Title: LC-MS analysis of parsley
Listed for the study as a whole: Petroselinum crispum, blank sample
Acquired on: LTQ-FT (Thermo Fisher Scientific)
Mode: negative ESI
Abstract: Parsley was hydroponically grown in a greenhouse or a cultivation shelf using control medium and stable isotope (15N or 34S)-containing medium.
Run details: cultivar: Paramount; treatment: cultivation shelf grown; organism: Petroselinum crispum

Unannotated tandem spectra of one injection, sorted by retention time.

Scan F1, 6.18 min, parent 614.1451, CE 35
Product m/z, abundance
595.7935, 100
523.7106, 93
479.4760, 44
307.9544, 27
546.7225, 26
525.5856, 24
305.0535, 23
538.4738, 21
590.4647, 17
552.0042, 16
593.8506, 12
470.1453, 11
542.5201, 8

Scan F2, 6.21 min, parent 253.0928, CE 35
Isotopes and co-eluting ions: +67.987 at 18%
Product m/z, abundance
207.0632, 100
234.8172, 9
179.0653, 3
162.9597, 3
250.9685, 2
88.8956, 2
110.9828, 2
165.0535, 2
135.1258, 1
216.8995, 1

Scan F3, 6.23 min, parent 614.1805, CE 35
Product m/z, abundance
523.8967, 100
595.6284, 46
569.9534, 44
582.7422, 33
591.2244, 32
525.8290, 20
541.0687, 10
526.6681, 9
524.6909, 6

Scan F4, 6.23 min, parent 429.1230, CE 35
Product m/z, abundance
383.1946, 100
410.9123, 8
341.2987, 7
400.6541, 4
384.9100, 4
385.8102, 4
339.0842, 2
381.7186, 1
195.0692, 1

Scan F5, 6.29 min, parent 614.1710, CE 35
Product m/z, abundance
467.8306, 100
523.8852, 86
601.7349, 52
526.9081, 52
570.6875, 47
569.7674, 37
551.5095, 36
549.6938, 29
433.9719, 27
568.0374, 25
525.4977, 25
604.6906, 16
308.0580, 11

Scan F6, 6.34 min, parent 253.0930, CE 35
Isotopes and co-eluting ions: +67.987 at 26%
Product m/z, abundance
206.9490, 100
208.9824, 6
216.8073, 4
235.1105, 3
225.2579, 2
184.2062, 2
210.0954, 2
88.9687, 2
211.1325, 2
191.1541, 1
164.8848, 1

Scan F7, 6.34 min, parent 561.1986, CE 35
Product m/z, abundance
515.1295, 100
538.8942, 53
385.2242, 35
470.7440, 28
427.8824, 24
415.0087, 21
515.8891, 20
516.9958, 19
530.6204, 11
412.7735, 10
546.8918, 7
493.8585, 7

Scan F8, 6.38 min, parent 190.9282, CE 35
Product m/z, abundance
146.9354, 100
173.0087, 1

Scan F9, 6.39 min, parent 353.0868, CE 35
Product m/z, abundance
262.8938, 100
307.0644, 30
264.9068, 16
308.7325, 13
190.9285, 8
218.9035, 7
221.1506, 3
146.9762, 3
112.9688, 2
324.3800, 1
119.1097, 1
236.1287, 1

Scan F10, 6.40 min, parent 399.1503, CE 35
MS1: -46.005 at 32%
Product m/z, abundance
353.2190, 100
354.7355, 12
337.0433, 9
357.0479, 9
252.9233, 9
340.7131, 8
324.9047, 6
310.9937, 5
249.0442, 2
377.0256, 1

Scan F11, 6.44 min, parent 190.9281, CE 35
Product m/z, abundance
146.8180, 100

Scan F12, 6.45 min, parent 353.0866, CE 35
Product m/z, abundance
262.8416, 100
307.1267, 25
264.9527, 16
190.9569, 13
308.9549, 11
218.9094, 9
221.0500, 5
280.7642, 2
334.9114, 2
263.8166, 1
162.9267, 1
290.9820, 1

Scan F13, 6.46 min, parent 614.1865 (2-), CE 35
Product m/z, abundance
469.1664, 100
596.2941, 63
523.7482, 56
569.3145, 46
570.7441, 45
495.7859, 22
466.8115, 18
568.6670, 16
422.7599, 16
530.7946, 9
567.8077, 9
305.8956, 5

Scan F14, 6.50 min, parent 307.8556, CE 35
Product m/z, abundance
263.8701, 100
263.2264, 11
217.8815, 5
260.9103, 3
163.1068, 3
261.9641, 2
288.9426, 1

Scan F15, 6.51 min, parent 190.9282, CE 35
Product m/z, abundance
146.9023, 100

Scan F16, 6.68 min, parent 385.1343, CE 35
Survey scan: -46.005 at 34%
Product m/z, abundance
339.2003, 100
366.9684, 3
341.1750, 2
368.1217, 2
225.0467, 1

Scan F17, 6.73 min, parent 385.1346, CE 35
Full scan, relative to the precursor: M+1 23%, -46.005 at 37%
Product m/z, abundance
339.1070, 100
341.0878, 8
308.8075, 3
341.8779, 3
356.1440, 2
190.9498, 1

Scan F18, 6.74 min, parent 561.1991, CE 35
Product m/z, abundance
416.8538, 100
524.8819, 84
516.4117, 73
499.3264, 59
454.9479, 52
470.9279, 41
543.8707, 37
280.9133, 31
515.8053, 19

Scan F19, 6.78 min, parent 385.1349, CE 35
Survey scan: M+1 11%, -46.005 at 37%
Product m/z, abundance
339.2058, 100
367.1003, 9
340.9038, 5
286.0982, 4
341.7969, 2
296.9998, 1

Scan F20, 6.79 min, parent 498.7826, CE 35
Product m/z, abundance
352.9234, 100
409.0186, 61
191.1532, 56
454.6591, 29
480.8755, 24
407.9775, 22
489.9255, 17
476.2321, 12
307.3769, 10
241.0065, 9
263.9899, 9
424.6907, 9
439.0194, 7

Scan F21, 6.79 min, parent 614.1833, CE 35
Product m/z, abundance
377.0112, 100
567.7383, 47
569.3411, 38
591.5856, 29
606.0585, 25
541.8852, 25
596.1800, 22
597.7245, 10
524.2662, 9
325.3430, 9
577.4821, 5

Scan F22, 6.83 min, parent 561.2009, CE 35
Product m/z, abundance
415.0116, 100
515.1801, 89
471.7402, 83
542.9566, 72
489.9103, 65
543.6929, 62
486.8855, 59
470.9519, 55
337.9805, 35

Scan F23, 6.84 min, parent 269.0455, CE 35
Product m/z, abundance
223.0470, 100
224.9456, 20
250.9210, 8
151.0033, 4
200.9756, 4
195.0018, 2
213.1962, 2
184.8661, 2
179.0491, 2
227.1239, 1
163.0193, 1
181.0129, 1
220.9853, 1

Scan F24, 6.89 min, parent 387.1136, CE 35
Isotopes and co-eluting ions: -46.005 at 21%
Product m/z, abundance
341.1084, 100
368.8943, 15
241.8368, 7
369.8245, 4
327.2386, 1
364.3085, 1
343.0637, 1

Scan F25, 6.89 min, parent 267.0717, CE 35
Product m/z, abundance
220.9715, 100
223.1465, 24
221.8193, 10
249.0811, 9
153.0156, 7
258.0499, 6
182.9534, 5
179.0215, 4
236.8222, 4
162.1151, 3
160.9773, 3
192.9537, 2
224.1765, 2
166.0249, 2

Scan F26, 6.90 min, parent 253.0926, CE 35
Product m/z, abundance
207.0154, 100
208.9247, 7
179.0058, 5
234.8710, 5
185.0836, 3
162.9438, 2
190.9339, 2
232.9731, 1
101.0213, 1

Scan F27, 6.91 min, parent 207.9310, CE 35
Product m/z, abundance
145.9239, 100
162.0200, 29
161.0654, 5
101.9305, 4
193.0102, 3
179.0432, 1
113.1127, 1

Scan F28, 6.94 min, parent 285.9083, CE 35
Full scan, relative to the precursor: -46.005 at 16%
Product m/z, abundance
239.9757, 100
242.0789, 9
277.0821, 5
250.0031, 4
269.2361, 2
267.2158, 1
236.7881, 1

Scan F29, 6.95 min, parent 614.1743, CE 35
Product m/z, abundance
567.7282, 100
545.7359, 53
523.7294, 50
467.8568, 46
521.7082, 46
569.3405, 35
590.8313, 27
305.9981, 26

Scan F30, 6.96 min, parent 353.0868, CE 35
Product m/z, abundance
262.7967, 100
307.1265, 39
218.8578, 13
265.0312, 12
308.7823, 12
221.0470, 6
280.9255, 5
190.9809, 5
162.9806, 4
323.0121, 3
334.8009, 3
291.2664, 2
263.9626, 2
146.9008, 2

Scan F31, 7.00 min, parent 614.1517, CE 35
Product m/z, abundance
523.9389, 100
570.8813, 76
467.7341, 38
605.1943, 31
481.7002, 16
568.1589, 16
551.9450, 16
568.8058, 15

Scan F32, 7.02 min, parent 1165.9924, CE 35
Product m/z, abundance
1006.1459, 100
1145.7444, 52
1108.6677, 34
906.0454, 29
1146.4290, 17

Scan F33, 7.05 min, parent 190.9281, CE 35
Product m/z, abundance
146.9247, 100

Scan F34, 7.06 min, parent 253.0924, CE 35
Product m/z, abundance
206.9669, 100
209.1328, 12
235.0037, 4
163.0005, 2
146.8765, 2
118.9021, 1

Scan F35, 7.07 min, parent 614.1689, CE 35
Product m/z, abundance
582.7581, 100
467.9398, 85
591.7181, 46
558.8032, 32
569.1232, 30
570.4494, 27
525.9600, 26
524.7288, 25
516.3200, 21
604.9337, 18
551.1022, 17
567.8582, 10
523.7127, 5

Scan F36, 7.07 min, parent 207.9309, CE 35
Product m/z, abundance
145.9215, 100
162.0687, 23
190.0504, 3
101.9290, 2
113.0731, 2
181.0505, 1

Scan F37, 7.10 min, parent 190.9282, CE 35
Product m/z, abundance
146.9121, 100

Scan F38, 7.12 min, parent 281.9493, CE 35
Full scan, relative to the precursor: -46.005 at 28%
Product m/z, abundance
236.0035, 100
263.7804, 8
237.8862, 8
281.9484, 3
265.1213, 2
211.0723, 2
194.0326, 2
251.7538, 2
163.0362, 1

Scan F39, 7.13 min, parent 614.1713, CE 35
Product m/z, abundance
524.0818, 100
567.7925, 75
307.8463, 63
470.1942, 59
571.0190, 43
568.8343, 36
497.6583, 35
468.8998, 12

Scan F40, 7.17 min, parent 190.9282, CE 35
Product m/z, abundance
146.8836, 100
172.9406, 1

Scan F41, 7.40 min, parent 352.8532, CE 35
Product m/z, abundance
262.8849, 100
307.0873, 30
309.0677, 16
264.8852, 13
190.9294, 10
221.2404, 7
280.7764, 6
306.2334, 4
308.2542, 2
163.1581, 2
218.8125, 2
234.9993, 1
284.9754, 1
267.2921, 1

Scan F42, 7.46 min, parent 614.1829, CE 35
Product m/z, abundance
553.1542, 100
604.6155, 84
570.6794, 35
518.0875, 29
523.8718, 26
551.9192, 11
568.7057, 10
539.8428, 7

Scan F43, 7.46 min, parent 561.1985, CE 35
Product m/z, abundance
517.1459, 100
498.9858, 79
492.7461, 72
514.7454, 51
470.6776, 48
443.0602, 47
477.0618, 43
542.7724, 29
515.4592, 28
469.7762, 19
532.2796, 18

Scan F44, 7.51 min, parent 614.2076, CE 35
Product m/z, abundance
596.1567, 100
523.8982, 84
567.9703, 78
550.1389, 57
565.3541, 51
569.5293, 51
559.3400, 41
433.7831, 40
586.6357, 38
568.8539, 33
466.7050, 30
567.1121, 28
467.7858, 20
578.1174, 12

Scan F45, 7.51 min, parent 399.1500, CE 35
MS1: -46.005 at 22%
Product m/z, abundance
353.1590, 100
336.7575, 9
380.9016, 8
390.7318, 8
354.9342, 6
356.0670, 4
357.1222, 3
341.8773, 2
139.1118, 1
309.0573, 1

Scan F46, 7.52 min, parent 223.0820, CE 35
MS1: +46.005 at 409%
Product m/z, abundance
163.1117, 100
177.0244, 40
204.8894, 10
184.9516, 7
205.9023, 6
178.9536, 3
181.2283, 3
195.1046, 2
186.9184, 2
196.2279, 2
208.8183, 2
207.0156, 1

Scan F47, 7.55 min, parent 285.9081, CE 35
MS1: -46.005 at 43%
Product m/z, abundance
239.9452, 100
242.0173, 4
258.0491, 2
238.1375, 1

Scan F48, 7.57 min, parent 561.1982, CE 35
Product m/z, abundance
514.8972, 100
494.9207, 46
426.9011, 28
471.9139, 17
486.7056, 16
503.3568, 11
538.1852, 8
447.7687, 7
547.8029, 6
538.7924, 5

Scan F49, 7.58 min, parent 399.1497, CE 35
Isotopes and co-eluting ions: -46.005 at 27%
Product m/z, abundance
353.2018, 100
337.0171, 11
380.9128, 10
376.6627, 8
385.0154, 7
279.1028, 5
357.2869, 5
325.0575, 4
381.9062, 3
371.2964, 3
259.0039, 3
252.8193, 2

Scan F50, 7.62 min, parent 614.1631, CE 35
Product m/z, abundance
523.7997, 100
480.8919, 51
551.7537, 40
525.8464, 39
309.0049, 37
526.5857, 33
510.0478, 32
568.1215, 19
468.0630, 18
562.9206, 16
581.9127, 16

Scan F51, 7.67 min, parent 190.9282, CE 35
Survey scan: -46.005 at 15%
Product m/z, abundance
146.8298, 100
127.0744, 1

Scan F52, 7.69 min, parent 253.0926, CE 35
Product m/z, abundance
207.0448, 100
208.8573, 8
235.0008, 4
88.9336, 2
118.8796, 1
132.9094, 1

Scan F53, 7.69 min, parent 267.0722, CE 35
Product m/z, abundance
221.0532, 100
223.0724, 20
239.1001, 7
248.7764, 7
89.1245, 3
226.8227, 3
234.8600, 2
192.9466, 2
230.9554, 2
211.2455, 2
148.8129, 1
112.9793, 1
204.1443, 1

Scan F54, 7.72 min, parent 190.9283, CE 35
Product m/z, abundance
146.8495, 100
102.9767, 1

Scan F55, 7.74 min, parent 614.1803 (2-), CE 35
Product m/z, abundance
568.1771, 100
468.7920, 43
467.8674, 37
600.9930, 32
524.6929, 30
552.8162, 30
408.9936, 17
526.0234, 12
533.8946, 10
586.7457, 10
551.8234, 9

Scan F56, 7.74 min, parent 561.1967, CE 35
Product m/z, abundance
514.6690, 100
526.0806, 99
538.2078, 89
498.6031, 63
543.7154, 52
415.0687, 40
493.2162, 37
515.8836, 34
516.9185, 23
470.8185, 21

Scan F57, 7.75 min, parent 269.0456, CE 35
Product m/z, abundance
223.0611, 100
225.1149, 18
250.9159, 7
227.1509, 2
151.0004, 2
225.9891, 1
148.8692, 1

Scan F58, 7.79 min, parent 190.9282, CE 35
Product m/z, abundance
146.8324, 100

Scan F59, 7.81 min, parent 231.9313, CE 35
Product m/z, abundance
187.8715, 100
143.9802, 3
184.9199, 2

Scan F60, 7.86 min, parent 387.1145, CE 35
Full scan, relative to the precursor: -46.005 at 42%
Product m/z, abundance
341.0812, 100
368.9453, 4
367.1630, 3
377.8023, 2

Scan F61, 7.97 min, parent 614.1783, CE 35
Product m/z, abundance
568.7789, 100
605.0605, 70
580.7640, 57
523.8016, 57
567.9328, 26
540.4852, 23
271.0619, 20
605.7056, 8
447.8763, 8

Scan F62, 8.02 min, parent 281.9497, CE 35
Product m/z, abundance
235.9456, 100
263.9128, 11
237.9952, 4
253.8438, 2

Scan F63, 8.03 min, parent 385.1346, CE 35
Product m/z, abundance
339.2057, 100
366.8786, 4
363.7655, 3
310.8248, 2
200.1291, 1

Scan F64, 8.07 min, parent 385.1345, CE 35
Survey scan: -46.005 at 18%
Product m/z, abundance
339.1717, 100
366.7635, 5
311.0297, 3
361.8564, 2
339.8983, 2
341.9966, 1
370.6828, 1

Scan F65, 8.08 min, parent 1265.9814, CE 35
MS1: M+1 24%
Product m/z, abundance
1106.2065, 100
1181.6396, 28
1005.8387, 27

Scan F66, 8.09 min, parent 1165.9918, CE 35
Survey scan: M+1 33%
Product m/z, abundance
1006.0580, 100
906.2833, 15

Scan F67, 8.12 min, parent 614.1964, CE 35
Product m/z, abundance
552.8837, 100
525.9247, 82
568.1400, 62
570.7065, 58
468.9030, 37
530.0970, 33
321.0147, 17
590.6697, 15
534.2852, 10
468.0405, 7

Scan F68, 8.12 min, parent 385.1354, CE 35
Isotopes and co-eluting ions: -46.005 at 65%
Product m/z, abundance
339.1968, 100
313.1855, 3
200.8369, 2
362.0270, 2
297.0148, 2
309.2475, 2
366.9764, 1
325.3420, 1
341.3174, 1
300.1565, 1

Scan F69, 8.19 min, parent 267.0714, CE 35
Product m/z, abundance
221.0118, 100
222.9317, 18
199.0188, 10
161.0454, 9
211.0515, 9
162.8569, 6
240.1727, 6
194.0345, 5
149.0358, 3
222.0037, 3
202.8598, 3
248.9753, 2
225.1851, 2
84.9988, 2

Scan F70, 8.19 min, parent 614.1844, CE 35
Product m/z, abundance
570.2599, 100
567.8438, 77
568.9213, 57
551.7407, 43
482.0801, 27
470.1500, 23
467.9346, 20
468.8608, 16
493.9301, 12
478.0585, 10

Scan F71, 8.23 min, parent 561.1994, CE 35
Product m/z, abundance
499.8273, 100
515.1223, 97
515.8559, 41
514.3777, 35
531.8541, 27
516.8795, 25
542.8920, 22
543.7022, 20
473.2707, 10
533.8176, 10
471.0842, 6

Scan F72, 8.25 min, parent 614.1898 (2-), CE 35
Product m/z, abundance
605.4341, 100
508.6783, 47
567.1708, 37
616.0842, 25
541.7413, 18
550.9271, 18

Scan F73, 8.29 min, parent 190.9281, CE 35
Product m/z, abundance
146.8958, 100
173.0369, 2
102.8805, 1

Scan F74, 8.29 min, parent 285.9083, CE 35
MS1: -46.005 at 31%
Product m/z, abundance
239.9861, 100
241.9251, 6
249.8910, 2

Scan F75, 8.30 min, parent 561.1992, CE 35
Product m/z, abundance
336.1408, 100
514.8801, 97
494.2188, 38
478.9384, 37
381.6910, 27
471.1062, 26
545.6425, 21
516.2813, 16

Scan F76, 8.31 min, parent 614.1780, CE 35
Product m/z, abundance
567.7805, 100
599.7144, 73
521.9077, 28
309.0760, 27
590.0397, 25
595.8374, 24
556.4518, 20
549.6765, 15
578.3720, 9

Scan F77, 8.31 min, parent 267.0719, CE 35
Product m/z, abundance
220.8977, 100
222.9955, 16
205.0698, 6
248.8653, 5
195.9577, 5
238.8468, 4
103.0518, 4
223.9784, 3
93.1061, 3
182.0581, 3
180.9936, 2
210.8532, 2
131.0366, 2
252.0871, 2

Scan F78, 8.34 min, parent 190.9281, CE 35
Product m/z, abundance
146.8339, 100
173.1543, 1
162.9847, 1

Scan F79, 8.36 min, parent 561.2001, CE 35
Product m/z, abundance
471.1160, 100
486.7032, 76
241.8985, 55
443.9278, 45
533.7463, 29
498.8527, 23
472.0404, 22
473.5275, 20
516.8436, 14
514.8041, 9

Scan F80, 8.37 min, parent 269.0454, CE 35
Product m/z, abundance
223.0561, 100
225.0301, 15
250.7909, 8
159.1618, 2
207.0833, 2
149.1645, 2
189.0798, 1
182.8797, 1
227.1536, 1
178.9984, 1
241.2900, 1

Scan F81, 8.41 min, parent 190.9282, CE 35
Product m/z, abundance
146.8461, 100
172.9638, 2

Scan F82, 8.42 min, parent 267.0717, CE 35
Product m/z, abundance
221.0797, 100
223.2066, 47
248.8507, 15
193.9169, 8
112.0583, 5
193.0586, 5
177.1769, 4
252.2726, 4
160.8919, 4

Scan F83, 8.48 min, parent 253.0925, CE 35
Product m/z, abundance
206.9992, 100
209.1414, 5
234.7387, 2
179.0299, 2
237.9987, 1
224.9362, 1

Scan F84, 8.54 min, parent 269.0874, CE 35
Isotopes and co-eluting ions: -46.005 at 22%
Product m/z, abundance
223.0974, 100
224.9522, 22
251.0659, 5
201.1509, 5
226.1069, 4
149.0265, 2
184.0478, 2
180.1306, 2
241.0265, 1
150.1024, 1

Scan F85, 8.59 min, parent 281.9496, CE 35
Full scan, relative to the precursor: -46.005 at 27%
Product m/z, abundance
236.0077, 100
237.8804, 9
263.9697, 6

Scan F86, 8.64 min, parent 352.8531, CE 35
Product m/z, abundance
262.8939, 100
307.1589, 37
264.8619, 25
308.8427, 25
335.0566, 7
218.7553, 5
190.9761, 5
221.1798, 4
338.1747, 3
161.0252, 2
244.0443, 1
322.9507, 1

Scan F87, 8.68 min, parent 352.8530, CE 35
Product m/z, abundance
262.8811, 100
306.9969, 46
264.9277, 21
308.9063, 13
218.8713, 11
335.0304, 9
221.2631, 8
191.0553, 7
162.9014, 4
235.0416, 3
307.9698, 2
206.8952, 2
161.2052, 1
146.9463, 1

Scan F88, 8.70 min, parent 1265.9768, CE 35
Product m/z, abundance
1106.0566, 100
1006.1693, 8

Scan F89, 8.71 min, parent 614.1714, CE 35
Product m/z, abundance
523.6396, 100
595.8774, 58
308.9304, 36
467.8044, 32

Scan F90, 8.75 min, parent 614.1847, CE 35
Product m/z, abundance
568.5371, 100
569.9780, 77
567.6966, 70
591.7734, 45
545.5999, 40
586.6494, 18
551.4283, 11
469.6927, 9

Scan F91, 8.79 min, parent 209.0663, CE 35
Product m/z, abundance
162.9818, 100
164.8029, 21
146.8169, 7
181.0939, 7
97.0079, 4
145.8378, 3
164.0286, 2
126.1036, 2
160.9493, 1
122.0635, 1
182.9503, 1
113.1217, 1
176.8422, 1
